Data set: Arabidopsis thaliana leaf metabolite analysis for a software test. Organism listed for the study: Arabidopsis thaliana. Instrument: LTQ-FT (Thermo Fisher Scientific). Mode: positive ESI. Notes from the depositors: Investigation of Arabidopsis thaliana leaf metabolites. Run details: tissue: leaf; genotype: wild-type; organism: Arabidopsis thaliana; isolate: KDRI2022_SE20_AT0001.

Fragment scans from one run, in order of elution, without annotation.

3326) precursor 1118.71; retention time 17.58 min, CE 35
1101.34 (77), 1100.61 (100), 1089.58 (30), 1082.02 (54), 1075.14 (56), 1074.45 (54), 1056.35 (48), 1008.54 (68), 1004.52 (36), 989.43 (20), 957.45 (32), 936.79 (53), 932.22 (33), 924.30 (20), 868.79 (19), 850.64 (62), 804.94 (59), 804.11 (35), 791.07 (42), 737.94 (25), 714.62 (28), 694.71 (13), 662.18 (35), 652.15 (43), 612.26 (54), 446.18 (32)

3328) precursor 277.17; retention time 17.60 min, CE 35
260.14 (100), 235.20 (5), 218.14 (6), 217.18 (15), 147.18 (2), 115.22 (10), 114.25 (13)

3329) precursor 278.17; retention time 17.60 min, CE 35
261.18 (100), 260.17 (64), 236.27 (4), 235.13 (3), 219.15 (4), 218.17 (15), 217.17 (10), 148.25 (1), 147.20 (3), 116.19 (4), 115.23 (18), 114.25 (16)

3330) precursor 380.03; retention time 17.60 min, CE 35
311.92 (100), 310.30 (2)

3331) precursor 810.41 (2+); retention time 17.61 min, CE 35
1222.56 (3), 1221.54 (6), 1166.50 (2), 1165.55 (9), 1164.50 (16), 1163.85 (2), 1066.49 (3), 1065.38 (9), 995.53 (2), 994.43 (5), 801.71 (5), 793.89 (3), 793.15 (11), 788.52 (10), 787.81 (10), 737.37 (7), 736.52 (100), 727.41 (2), 723.48 (2), 722.56 (14), 680.42 (22), 679.81 (37), 670.97 (2), 666.03 (13), 626.29 (1), 555.21 (2), 456.19 (2), 308.27 (4)

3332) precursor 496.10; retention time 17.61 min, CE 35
479.14 (50), 478.25 (100), 477.22 (13), 466.30 (12), 464.89 (9), 459.96 (30), 452.33 (8), 450.27 (9), 436.24 (12), 433.09 (24), 428.05 (7), 424.32 (8), 419.27 (9), 415.06 (9), 411.17 (76), 398.86 (14), 375.07 (7), 356.03 (7), 345.19 (8), 334.07 (25), 333.09 (8), 315.13 (7), 295.13 (9), 289.61 (7), 283.22 (12), 248.03 (7), 229.23 (7), 159.14 (7)

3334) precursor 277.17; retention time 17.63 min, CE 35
260.12 (100), 235.13 (5), 218.23 (6), 217.18 (14), 147.17 (2), 115.31 (9), 114.23 (12)

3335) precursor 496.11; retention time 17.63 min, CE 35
486.55 (12), 485.93 (11), 479.11 (41), 478.17 (100), 474.63 (7), 472.81 (12), 460.16 (7), 452.02 (6), 442.32 (26), 440.43 (10), 433.09 (17), 411.10 (62), 406.86 (18), 398.87 (12), 390.17 (16), 383.26 (8), 380.08 (8), 375.23 (6), 336.99 (7), 334.95 (7), 334.23 (22), 316.54 (9), 315.12 (8), 310.06 (8), 303.30 (8), 286.50 (7), 283.09 (7), 166.25 (8)

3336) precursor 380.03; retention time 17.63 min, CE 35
311.90 (100)

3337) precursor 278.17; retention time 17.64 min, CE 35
261.13 (48), 260.14 (100), 236.19 (2), 235.15 (5), 219.23 (2), 218.20 (12), 217.20 (15), 147.16 (3), 116.27 (2), 115.27 (16), 114.27 (16)

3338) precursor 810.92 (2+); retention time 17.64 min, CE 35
1358.61 (1), 1222.62 (3), 1221.52 (8), 1166.61 (2), 1165.50 (10), 1164.51 (16), 1066.54 (3), 1065.41 (7), 995.42 (1), 994.43 (4), 801.66 (3), 793.81 (4), 793.10 (8), 788.89 (2), 788.01 (15), 780.35 (1), 737.36 (7), 736.53 (100), 727.59 (4), 722.53 (11), 680.88 (5), 679.99 (52), 666.45 (6), 665.76 (7), 538.22 (2), 456.17 (2), 439.15 (2), 308.16 (2)

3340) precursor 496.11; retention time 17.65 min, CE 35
487.51 (13), 479.01 (26), 478.18 (100), 477.52 (26), 460.07 (21), 459.34 (8), 457.07 (15), 452.09 (12), 449.85 (13), 411.21 (31), 403.37 (12), 398.77 (26), 396.31 (8), 391.38 (7), 382.16 (7), 380.09 (32), 379.22 (17), 375.05 (10), 362.29 (13), 337.20 (6), 333.97 (10), 317.31 (9), 315.70 (8), 312.21 (10), 310.26 (12), 294.28 (8), 283.22 (8), 255.19 (6)

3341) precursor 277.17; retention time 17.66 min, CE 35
260.12 (100), 235.21 (5), 218.21 (5), 217.21 (15), 147.18 (3), 115.22 (10), 114.22 (13)

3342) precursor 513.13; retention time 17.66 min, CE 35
503.97 (41), 496.60 (58), 495.38 (90), 494.50 (20), 480.44 (23), 477.18 (23), 475.17 (11), 469.29 (100), 467.19 (19), 445.90 (20), 438.66 (26), 433.27 (12), 427.33 (19), 397.21 (33), 390.30 (24), 383.28 (18), 377.21 (11), 351.98 (14), 349.20 (18), 345.04 (11), 326.78 (30), 322.23 (15), 302.31 (12), 288.90 (16), 215.18 (16), 202.02 (14), 199.35 (12), 186.37 (12)

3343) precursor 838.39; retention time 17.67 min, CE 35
821.30 (88), 820.37 (62), 811.48 (4), 810.34 (100), 804.28 (19), 803.38 (18), 802.74 (6), 796.23 (5), 794.46 (3), 793.27 (83), 786.28 (6), 778.55 (4), 776.40 (10), 775.38 (5), 709.32 (14), 691.38 (6), 681.27 (6), 675.33 (4), 674.33 (5), 665.10 (5), 664.24 (5), 658.23 (10), 647.03 (4), 618.28 (6), 608.28 (4), 601.27 (6), 472.12 (4), 471.05 (5)

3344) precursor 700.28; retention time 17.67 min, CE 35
683.32 (22), 682.21 (30), 673.61 (20), 665.19 (28), 653.20 (50), 636.53 (24), 615.28 (22), 587.15 (19), 585.28 (100), 581.36 (43), 575.62 (32), 560.75 (20), 554.18 (42), 553.14 (20), 538.25 (21), 537.45 (18), 524.94 (22), 518.33 (38), 474.02 (20), 456.26 (54), 455.40 (20), 438.82 (87), 398.36 (19), 358.52 (36), 341.34 (54), 340.38 (24), 235.02 (69), 205.07 (25)

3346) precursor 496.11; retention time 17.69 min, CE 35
487.32 (15), 479.04 (18), 478.11 (100), 460.26 (28), 457.25 (10), 452.42 (11), 451.76 (14), 450.26 (15), 438.36 (16), 434.16 (10), 433.02 (23), 411.32 (41), 409.99 (8), 398.61 (11), 380.10 (55), 379.22 (49), 377.23 (10), 376.29 (15), 362.20 (28), 361.17 (15), 334.15 (14), 333.15 (18), 331.23 (16), 315.34 (18), 313.07 (14), 283.25 (13), 266.45 (11), 248.71 (10)

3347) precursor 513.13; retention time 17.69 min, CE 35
503.64 (58), 496.35 (10), 495.23 (22), 478.34 (4), 477.15 (9), 476.26 (5), 474.14 (20), 469.26 (100), 467.27 (4), 458.44 (3), 453.27 (5), 451.59 (7), 449.21 (7), 430.39 (7), 423.41 (15), 398.16 (11), 397.16 (8), 380.96 (5), 377.20 (17), 351.36 (3), 332.14 (5), 330.17 (5), 317.90 (5), 289.28 (38), 285.20 (8), 283.87 (4), 265.31 (4), 197.71 (4)

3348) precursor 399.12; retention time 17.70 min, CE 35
381.14 (1), 345.02 (1), 278.93 (5), 237.05 (100), 160.15 (28)

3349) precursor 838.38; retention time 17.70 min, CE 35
822.23 (7), 821.27 (88), 820.31 (69), 810.34 (100), 804.29 (21), 803.23 (26), 796.29 (8), 794.31 (6), 793.29 (89), 786.34 (8), 779.25 (5), 778.34 (8), 776.29 (14), 775.41 (6), 761.21 (5), 710.29 (5), 709.32 (24), 692.20 (5), 691.12 (9), 682.11 (5), 681.21 (6), 675.42 (7), 665.31 (5), 658.30 (14), 618.23 (7), 601.31 (7), 471.13 (10), 462.19 (5)

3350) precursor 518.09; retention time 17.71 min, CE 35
490.93 (19), 474.85 (34), 437.90 (60), 437.21 (45), 420.18 (15), 393.00 (13), 377.88 (65), 376.94 (21), 372.89 (11), 355.95 (48), 354.89 (19), 333.06 (11), 331.89 (15), 330.73 (16), 317.95 (22), 317.16 (23), 315.95 (12), 314.87 (18), 302.12 (18), 299.96 (31), 298.99 (52), 286.05 (100), 285.06 (54), 268.05 (11), 267.01 (20), 258.07 (12), 161.24 (15), 160.25 (11)

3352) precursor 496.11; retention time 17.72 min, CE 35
487.16 (20), 481.06 (9), 479.15 (32), 478.26 (91), 477.45 (32), 472.72 (14), 467.36 (23), 460.31 (34), 453.67 (12), 452.24 (20), 450.52 (11), 411.44 (9), 408.12 (10), 399.01 (13), 389.17 (16), 380.11 (83), 379.11 (100), 362.05 (33), 361.14 (27), 345.22 (12), 335.24 (8), 334.14 (20), 310.11 (15), 301.92 (11), 283.17 (12), 229.06 (9), 207.81 (8), 159.25 (9)

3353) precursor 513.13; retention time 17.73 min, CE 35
503.72 (29), 494.92 (51), 482.47 (34), 469.23 (100), 467.01 (13), 459.64 (6), 458.17 (6), 446.72 (8), 435.20 (18), 426.98 (23), 418.82 (16), 397.23 (13), 383.09 (43), 377.94 (8), 351.12 (26), 341.33 (6), 340.24 (27), 289.26 (33), 285.22 (10), 274.17 (19), 247.10 (27), 244.93 (8), 217.01 (8)

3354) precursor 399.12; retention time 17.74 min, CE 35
382.07 (1), 381.17 (2), 345.03 (2), 279.11 (6), 237.09 (100), 236.48 (10), 202.11 (1), 160.14 (31)

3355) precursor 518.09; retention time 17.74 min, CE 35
490.97 (12), 474.89 (41), 437.90 (53), 437.18 (40), 436.27 (11), 419.86 (18), 377.85 (78), 376.97 (23), 373.68 (11), 362.02 (11), 361.02 (10), 356.00 (40), 354.99 (32), 331.86 (12), 330.89 (17), 317.89 (34), 314.99 (23), 302.05 (26), 301.13 (14), 300.00 (34), 298.99 (47), 286.09 (100), 285.12 (55), 280.89 (12), 268.07 (15), 267.05 (17), 257.17 (14), 161.27 (16)

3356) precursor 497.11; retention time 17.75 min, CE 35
479.12 (100), 478.27 (66), 464.94 (9), 460.90 (10), 460.19 (31), 453.49 (15), 452.49 (6), 450.99 (11), 439.92 (8), 417.21 (5), 411.28 (10), 394.72 (9), 382.20 (16), 381.24 (13), 379.11 (12), 377.38 (7), 375.09 (12), 368.32 (8), 361.21 (8), 352.54 (11), 335.26 (12), 303.25 (7), 283.26 (14), 278.10 (12), 268.31 (5), 253.08 (6), 248.75 (9), 223.34 (5)

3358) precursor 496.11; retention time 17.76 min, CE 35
487.18 (6), 479.32 (25), 478.16 (100), 477.39 (19), 475.21 (16), 465.82 (8), 460.25 (26), 452.34 (12), 442.28 (7), 433.14 (17), 424.32 (7), 414.90 (5), 398.85 (21), 392.16 (6), 380.16 (30), 379.50 (40), 362.12 (7), 361.10 (11), 358.18 (6), 350.15 (5), 348.90 (6), 333.05 (12), 315.26 (12), 306.20 (8), 295.37 (5), 287.24 (9), 283.20 (6), 179.17 (6)

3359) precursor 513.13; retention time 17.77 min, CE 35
510.17 (24), 496.24 (32), 495.08 (100), 494.14 (29), 484.24 (13), 476.63 (33), 469.23 (50), 456.30 (44), 455.03 (28), 451.13 (19), 443.55 (10), 427.28 (12), 424.50 (26), 396.99 (69), 384.99 (20), 384.09 (33), 366.22 (5), 356.24 (18), 351.15 (14), 345.16 (36), 337.37 (21), 331.41 (9), 327.22 (10), 305.38 (20), 289.17 (12), 239.33 (6), 181.40 (6)

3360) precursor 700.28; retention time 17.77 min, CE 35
683.31 (30), 682.23 (47), 681.63 (50), 671.31 (100), 652.99 (24), 639.41 (22), 638.17 (31), 636.44 (68), 627.24 (26), 610.46 (25), 609.57 (24), 595.19 (28), 585.42 (29), 561.25 (21), 538.17 (42), 532.01 (36), 519.93 (34), 503.49 (18), 502.77 (41), 418.99 (26), 416.49 (25), 345.57 (19), 341.25 (50), 333.34 (20), 323.31 (26), 311.38 (21), 307.00 (19), 226.35 (17)

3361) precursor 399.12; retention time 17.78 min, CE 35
381.05 (2), 345.11 (2), 279.16 (6), 237.04 (100), 160.22 (27)

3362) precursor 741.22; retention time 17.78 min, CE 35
723.34 (1), 704.78 (2), 595.00 (62), 594.37 (6), 578.93 (10), 577.13 (2), 561.03 (1), 525.00 (1), 475.03 (2), 473.04 (1), 457.06 (1), 448.98 (5), 432.98 (100), 415.02 (2), 397.11 (2), 353.19 (2), 347.07 (1), 287.03 (78)

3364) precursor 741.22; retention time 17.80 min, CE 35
722.23 (1), 594.93 (53), 578.92 (8), 525.07 (1), 475.03 (1), 449.08 (6), 433.00 (100), 431.31 (1), 397.01 (2), 329.11 (2), 287.05 (73)

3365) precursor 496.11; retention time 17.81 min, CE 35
485.85 (16), 479.29 (36), 478.21 (100), 477.27 (52), 462.00 (10), 460.27 (19), 458.10 (19), 452.57 (20), 451.87 (10), 450.17 (30), 442.12 (9), 438.83 (11), 433.35 (19), 432.21 (19), 422.38 (13), 411.27 (78), 407.12 (14), 398.98 (24), 392.07 (10), 383.26 (9), 380.13 (23), 379.14 (28), 361.12 (18), 334.06 (17), 283.32 (18), 271.11 (9), 267.53 (9), 263.90 (10)

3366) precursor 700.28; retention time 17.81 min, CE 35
692.67 (28), 688.83 (16), 683.49 (26), 682.29 (100), 656.35 (15), 654.22 (16), 646.42 (9), 639.83 (9), 629.06 (27), 624.00 (47), 615.33 (11), 582.04 (10), 571.21 (10), 563.44 (19), 555.93 (8), 552.38 (11), 551.34 (8), 538.17 (20), 511.40 (13), 509.21 (13), 503.80 (12), 498.38 (14), 488.14 (11), 470.48 (20), 466.45 (19), 322.82 (14), 256.48 (8), 239.99 (10)

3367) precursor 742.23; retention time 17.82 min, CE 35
724.41 (3), 723.23 (3), 710.35 (4), 695.24 (3), 681.38 (3), 658.84 (3), 651.65 (3), 608.18 (3), 595.95 (97), 595.09 (40), 580.15 (13), 579.18 (12), 577.88 (3), 559.58 (4), 544.23 (2), 526.10 (3), 458.29 (3), 450.11 (8), 449.09 (3), 444.98 (3), 434.04 (100), 432.92 (77), 353.07 (3), 330.19 (2), 310.97 (3), 288.14 (71), 287.01 (79), 212.93 (4)

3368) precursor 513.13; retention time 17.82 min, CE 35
503.76 (46), 496.59 (6), 495.82 (55), 494.79 (55), 490.71 (34), 484.75 (39), 481.29 (40), 469.35 (100), 468.61 (64), 467.03 (59), 455.02 (24), 452.71 (8), 440.15 (21), 417.15 (8), 415.91 (18), 411.17 (34), 405.11 (6), 400.08 (12), 396.99 (14), 372.29 (22), 366.29 (20), 364.23 (16), 350.49 (20), 344.38 (11), 342.95 (30), 332.89 (10), 327.11 (52), 185.57 (11)

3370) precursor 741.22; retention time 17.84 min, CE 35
722.56 (2), 705.08 (1), 691.77 (1), 594.92 (63), 579.21 (8), 578.55 (3), 576.96 (2), 560.89 (1), 543.20 (2), 541.29 (1), 525.09 (2), 475.03 (2), 456.99 (2), 449.11 (5), 448.51 (1), 433.04 (100), 430.93 (1), 415.04 (2), 397.19 (2), 371.19 (1), 329.03 (4), 287.08 (84)

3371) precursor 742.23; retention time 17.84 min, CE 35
723.82 (2), 723.13 (5), 704.84 (3), 698.18 (1), 678.19 (2), 596.07 (9), 595.01 (49), 594.34 (8), 580.30 (5), 579.68 (2), 578.88 (18), 577.09 (4), 561.31 (2), 559.05 (2), 525.21 (3), 475.15 (3), 463.08 (2), 457.15 (2), 449.17 (10), 434.06 (19), 432.93 (100), 430.99 (2), 415.13 (2), 397.13 (3), 328.98 (1), 299.13 (3), 288.09 (10), 287.06 (85)

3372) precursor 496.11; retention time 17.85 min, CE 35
486.47 (10), 480.41 (30), 479.14 (8), 478.24 (77), 477.35 (35), 460.23 (9), 459.57 (11), 452.24 (16), 450.22 (9), 423.08 (12), 414.57 (6), 411.19 (100), 396.37 (8), 392.45 (8), 382.89 (6), 380.07 (48), 379.04 (12), 376.64 (8), 375.37 (7), 374.69 (7), 362.08 (13), 344.93 (11), 333.95 (8), 316.50 (8), 283.06 (15), 276.02 (8), 268.16 (6), 267.12 (8)

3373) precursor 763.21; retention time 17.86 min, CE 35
617.09 (100), 331.13 (19)

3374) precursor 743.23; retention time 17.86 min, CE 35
727.83 (12), 725.27 (14), 699.10 (11), 693.57 (63), 679.87 (9), 655.83 (27), 646.75 (12), 626.31 (16), 622.94 (9), 612.30 (12), 607.34 (51), 602.59 (17), 597.00 (75), 595.41 (16), 581.13 (15), 549.13 (11), 504.50 (12), 503.07 (8), 497.81 (12), 451.08 (17), 435.03 (73), 434.20 (52), 433.09 (72), 362.19 (8), 289.04 (39), 288.23 (100), 287.16 (36), 251.27 (8)

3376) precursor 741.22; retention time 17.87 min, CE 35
722.90 (2), 594.93 (61), 578.87 (10), 577.01 (2), 559.02 (1), 543.01 (1), 541.11 (1), 525.16 (2), 475.02 (3), 473.00 (1), 457.14 (1), 449.04 (6), 432.97 (100), 397.04 (2), 329.13 (3), 287.01 (80)

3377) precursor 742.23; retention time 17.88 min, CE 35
729.19 (3), 724.30 (3), 723.34 (4), 722.72 (4), 704.77 (2), 649.91 (3), 608.26 (3), 595.87 (32), 594.87 (60), 580.37 (6), 579.37 (25), 578.58 (5), 577.32 (4), 561.22 (7), 559.02 (3), 543.02 (5), 524.82 (3), 515.56 (3), 474.99 (4), 457.00 (5), 448.92 (11), 433.95 (30), 432.91 (100), 415.16 (4), 397.08 (3), 329.07 (5), 288.07 (13), 287.02 (75)

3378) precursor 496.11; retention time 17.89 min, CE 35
479.08 (42), 478.16 (72), 477.21 (44), 460.12 (22), 451.35 (25), 449.34 (14), 432.93 (33), 423.18 (16), 419.91 (10), 411.17 (100), 398.63 (56), 393.87 (10), 388.17 (9), 380.18 (50), 379.12 (73), 375.11 (10), 367.04 (11), 362.13 (10), 352.67 (10), 351.99 (13), 350.19 (9), 343.38 (8), 334.21 (10), 316.16 (16), 310.19 (7), 302.24 (9), 297.13 (9), 258.12 (8)

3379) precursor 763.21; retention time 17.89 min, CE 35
617.07 (100), 470.99 (1), 455.12 (1), 331.19 (19)

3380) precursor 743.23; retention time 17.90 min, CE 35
727.96 (24), 725.64 (25), 722.37 (15), 693.85 (100), 655.61 (14), 650.42 (7), 633.50 (9), 622.03 (9), 608.29 (14), 607.21 (25), 597.26 (24), 581.35 (13), 580.72 (10), 577.54 (18), 567.12 (7), 547.16 (6), 527.24 (9), 459.44 (9), 451.24 (11), 434.99 (27), 433.84 (30), 432.84 (25), 395.05 (15), 373.97 (6), 328.75 (6), 289.28 (15), 288.09 (12), 286.97 (34)

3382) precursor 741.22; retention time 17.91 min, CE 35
723.16 (1), 704.60 (1), 594.85 (57), 579.04 (9), 578.34 (1), 577.03 (2), 541.06 (1), 525.01 (2), 475.06 (1), 449.10 (7), 432.98 (100), 431.01 (2), 415.04 (2), 397.01 (2), 353.17 (1), 329.01 (2), 287.04 (84)

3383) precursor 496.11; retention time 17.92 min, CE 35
486.67 (22), 479.21 (50), 478.26 (100), 477.49 (55), 475.61 (12), 461.98 (12), 460.21 (22), 458.49 (10), 452.12 (19), 449.83 (15), 442.68 (13), 411.15 (14), 398.95 (82), 380.14 (72), 378.99 (33), 375.05 (27), 365.23 (14), 361.89 (10), 361.12 (19), 343.16 (20), 334.24 (26), 333.11 (17), 322.09 (12), 320.11 (10), 296.94 (22), 288.97 (10), 283.21 (19), 248.22 (11)

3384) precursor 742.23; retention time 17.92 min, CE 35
724.98 (10), 724.16 (30), 721.17 (8), 720.53 (22), 698.08 (12), 684.10 (16), 666.26 (13), 651.53 (11), 628.23 (18), 603.07 (9), 596.04 (79), 593.93 (8), 591.86 (12), 580.22 (49), 579.07 (9), 543.83 (10), 526.06 (30), 517.27 (8), 505.72 (10), 456.65 (9), 434.08 (100), 432.97 (21), 383.66 (10), 369.88 (11), 294.19 (8), 288.16 (62), 287.11 (50), 213.94 (10)

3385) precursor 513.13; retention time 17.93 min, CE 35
503.69 (47), 496.22 (50), 495.37 (28), 494.30 (100), 490.49 (96), 475.47 (54), 469.23 (64), 467.22 (91), 414.81 (69), 411.33 (38), 396.21 (43), 384.88 (19), 384.27 (62), 366.90 (85), 320.74 (28), 300.26 (88), 290.01 (35), 227.30 (34), 173.15 (49)

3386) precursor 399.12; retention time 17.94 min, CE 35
382.09 (1), 381.07 (3), 345.11 (1), 322.10 (1), 279.09 (4), 237.03 (100), 202.07 (1), 160.12 (26)
